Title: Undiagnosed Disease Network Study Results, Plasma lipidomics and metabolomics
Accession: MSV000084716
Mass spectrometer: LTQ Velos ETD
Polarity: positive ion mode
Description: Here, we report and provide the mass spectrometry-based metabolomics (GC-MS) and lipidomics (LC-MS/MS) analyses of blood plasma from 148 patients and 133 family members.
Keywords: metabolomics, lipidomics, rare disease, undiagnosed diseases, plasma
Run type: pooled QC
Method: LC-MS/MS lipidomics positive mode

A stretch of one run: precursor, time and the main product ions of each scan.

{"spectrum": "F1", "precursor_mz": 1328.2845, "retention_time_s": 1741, "peak_list": [[668.6945,495],[898.9314,648],[914.1573,268],[1082.8137,224],[1150.0543,463],[1270.2413,797],[1277.2236,672],[1278.1453,255],[1279.2469,353],[1281.9156,834],[1290.0449,776],[1309.5046,469],[1310.1415,1000],[1311.1259,411]]}

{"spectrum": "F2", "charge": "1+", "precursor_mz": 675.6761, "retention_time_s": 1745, "peak_list": [[305.1647,823],[306.1896,1000],[307.2019,385],[369.4040,115],[371.4195,41]]}

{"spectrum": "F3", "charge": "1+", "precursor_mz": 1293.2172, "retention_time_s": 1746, "peak_list": [[1039.7472,416],[1041.7158,1000],[1057.7529,109],[1059.5518,131],[1070.7454,118],[1083.7549,101],[1110.0239,106],[1233.2369,177],[1238.0873,119],[1251.8141,141],[1255.9457,103],[1274.0364,303],[1274.9354,278],[1284.0077,123]]}

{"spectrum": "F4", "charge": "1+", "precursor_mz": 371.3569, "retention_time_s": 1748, "peak_list": [[136.0688,402],[162.0889,601],[190.1520,481],[204.1613,523],[234.2309,517],[244.2102,1000],[245.2344,651],[258.2164,551],[259.2324,584],[260.2463,624],[261.2463,474],[274.3073,644],[288.3066,553],[289.3133,467]]}

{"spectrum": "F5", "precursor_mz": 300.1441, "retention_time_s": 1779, "peak_list": [[97.1007,135],[98.9951,68],[168.2093,293],[210.9219,153],[217.9482,46],[240.0779,308],[240.9960,149],[243.1774,110],[245.0096,129],[282.2578,592],[283.1068,1000]]}

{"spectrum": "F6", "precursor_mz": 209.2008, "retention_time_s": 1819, "peak_list": [[139.0475,132],[148.9507,1000],[166.9664,529],[182.0924,113],[190.9649,987]]}

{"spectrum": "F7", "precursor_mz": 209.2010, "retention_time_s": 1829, "peak_list": [[139.0724,156],[149.0156,1000],[166.9757,575],[190.0727,65],[191.0414,911]]}

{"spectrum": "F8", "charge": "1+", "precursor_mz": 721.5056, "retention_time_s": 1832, "peak_list": [[107.9672,351],[120.1018,289],[121.0038,327],[123.0422,311],[184.0737,669],[195.0994,486],[226.9780,340],[357.1507,365],[358.1401,301],[371.1640,1000],[469.1980,362],[483.4869,305],[595.3314,604],[719.8028,318]]}

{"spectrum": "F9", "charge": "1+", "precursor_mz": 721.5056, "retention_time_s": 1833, "peak_list": [[373.0418,212],[584.9361,326],[586.0005,353],[591.3489,212],[595.3242,588],[597.4538,412],[603.3640,224],[636.2112,537],[661.4682,787],[663.1982,580],[685.7145,407],[702.7404,744],[703.5510,1000],[704.6492,520]]}

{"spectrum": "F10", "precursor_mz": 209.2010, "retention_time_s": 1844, "peak_list": [[139.0359,110],[148.9659,1000],[166.9333,436],[182.1301,84],[190.9802,752]]}

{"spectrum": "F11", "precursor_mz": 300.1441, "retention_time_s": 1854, "peak_list": [[240.2513,74],[245.1102,95],[283.1224,1000]]}

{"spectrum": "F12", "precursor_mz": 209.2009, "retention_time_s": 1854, "peak_list": [[139.0865,84],[149.0017,1000],[166.9719,550],[190.9680,837]]}

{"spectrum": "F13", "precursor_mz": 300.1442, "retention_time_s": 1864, "peak_list": [[112.0616,338],[122.0966,356],[126.1630,79],[239.9684,114],[245.1746,337],[258.3158,55],[282.1988,1000],[283.2680,723]]}

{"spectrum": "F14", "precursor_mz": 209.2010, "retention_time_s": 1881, "peak_list": [[138.9747,112],[148.9391,934],[166.9723,506],[182.1154,109],[190.9316,1000]]}

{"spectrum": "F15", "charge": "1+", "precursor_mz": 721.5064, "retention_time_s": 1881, "peak_list": [[123.0419,624],[136.8450,422],[161.1160,408],[184.0741,997],[237.1069,456],[357.1488,876],[371.1620,1000],[372.1667,638],[485.0573,443],[550.8243,400],[551.6954,423],[595.3314,746],[635.4530,497],[656.7339,455]]}

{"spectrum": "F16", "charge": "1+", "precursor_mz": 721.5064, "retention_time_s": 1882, "peak_list": [[585.0368,196],[595.3704,616],[597.4780,233],[607.4559,177],[634.7466,191],[636.2642,690],[660.7930,271],[661.4703,903],[662.7897,262],[663.4839,384],[685.3878,265],[702.8063,195],[703.5596,1000],[704.4859,243]]}

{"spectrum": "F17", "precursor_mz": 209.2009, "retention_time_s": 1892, "peak_list": [[139.0953,106],[148.9550,1000],[167.0037,487],[182.1767,115],[190.9696,842]]}

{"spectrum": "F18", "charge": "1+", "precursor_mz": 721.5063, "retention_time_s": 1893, "peak_list": [[373.0693,209],[443.2024,244],[447.3259,190],[585.1301,481],[591.3250,283],[595.2883,800],[597.4118,348],[636.3114,705],[660.7670,424],[661.4702,804],[663.3723,319],[702.6334,493],[703.5029,1000],[704.5259,541]]}

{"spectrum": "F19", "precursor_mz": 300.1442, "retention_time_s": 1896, "peak_list": [[114.0775,208],[184.0934,55],[186.1741,246],[199.0667,124],[223.1760,67],[240.0226,461],[241.0191,225],[243.0125,64],[245.0667,169],[282.1604,239],[283.1828,1000]]}

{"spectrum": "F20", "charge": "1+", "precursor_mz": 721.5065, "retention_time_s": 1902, "peak_list": [[184.0731,444],[308.3359,251],[327.1039,267],[357.1467,528],[371.1624,1000],[372.1685,343],[431.6899,262],[448.0269,258],[474.6697,234],[580.8107,268],[595.3361,563],[667.9166,257]]}

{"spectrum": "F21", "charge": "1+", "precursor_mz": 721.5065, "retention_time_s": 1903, "peak_list": [[469.1837,163],[585.2027,206],[595.4022,609],[597.4991,250],[636.2562,410],[637.1441,226],[658.3613,210],[660.6718,220],[661.4781,607],[663.3787,383],[685.5763,354],[702.5963,336],[703.5464,1000],[704.6012,461]]}

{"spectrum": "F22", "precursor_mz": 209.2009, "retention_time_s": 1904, "peak_list": [[139.0004,125],[148.9077,1000],[166.9263,499],[182.1439,122],[190.9013,863]]}

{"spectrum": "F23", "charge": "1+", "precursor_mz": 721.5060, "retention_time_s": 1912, "peak_list": [[128.8268,282],[192.7980,276],[239.1237,324],[337.8142,313],[357.1483,562],[358.0971,271],[371.1624,1000],[372.1667,506],[385.1881,342],[386.1875,488],[469.1942,713],[581.9850,308],[595.3391,647],[689.5872,274]]}

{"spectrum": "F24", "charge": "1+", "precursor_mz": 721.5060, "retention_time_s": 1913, "peak_list": [[585.1402,381],[586.1317,396],[595.4072,716],[597.5306,178],[636.1511,495],[636.9368,287],[647.3726,183],[658.2368,275],[661.4724,1000],[662.9275,530],[685.6364,378],[702.7627,554],[703.5887,722],[704.6083,374]]}

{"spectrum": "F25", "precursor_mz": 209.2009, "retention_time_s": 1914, "peak_list": [[139.0819,119],[148.9789,1000],[166.9813,560],[182.1178,190],[190.9766,921]]}

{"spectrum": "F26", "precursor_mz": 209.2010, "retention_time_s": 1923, "peak_list": [[139.0867,104],[148.9549,1000],[166.9047,597],[190.9535,961]]}

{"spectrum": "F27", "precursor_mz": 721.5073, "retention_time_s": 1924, "peak_list": [[107.9669,285],[123.8390,182],[184.0724,249],[357.1451,427],[371.1623,1000],[372.1703,209],[385.1873,209],[408.2369,207],[469.1937,337],[497.5063,225],[575.5475,175],[595.3361,576],[597.4902,246],[605.3754,263]]}

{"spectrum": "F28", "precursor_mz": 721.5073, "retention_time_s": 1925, "peak_list": [[353.1980,169],[585.0986,269],[591.2476,346],[595.3210,852],[636.1155,401],[636.7974,302],[660.8632,185],[661.5534,781],[663.5695,269],[685.5833,273],[687.7653,163],[702.6718,225],[703.4891,1000],[704.4728,411]]}

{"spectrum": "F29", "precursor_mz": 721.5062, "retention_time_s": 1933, "peak_list": [[107.9673,407],[184.0736,590],[211.0967,376],[260.2567,359],[272.1066,320],[357.1455,510],[371.1624,1000],[372.1705,393],[469.2018,470],[476.4888,293],[503.4391,296],[595.3348,645],[694.3995,294],[719.3580,333]]}

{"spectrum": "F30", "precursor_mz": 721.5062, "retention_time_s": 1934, "peak_list": [[385.2747,209],[443.1829,186],[483.3408,171],[585.1313,244],[595.2474,1000],[636.3508,561],[637.2444,189],[647.6250,202],[660.5118,180],[661.3826,776],[685.8302,313],[702.5363,603],[703.6313,789],[704.4705,625]]}
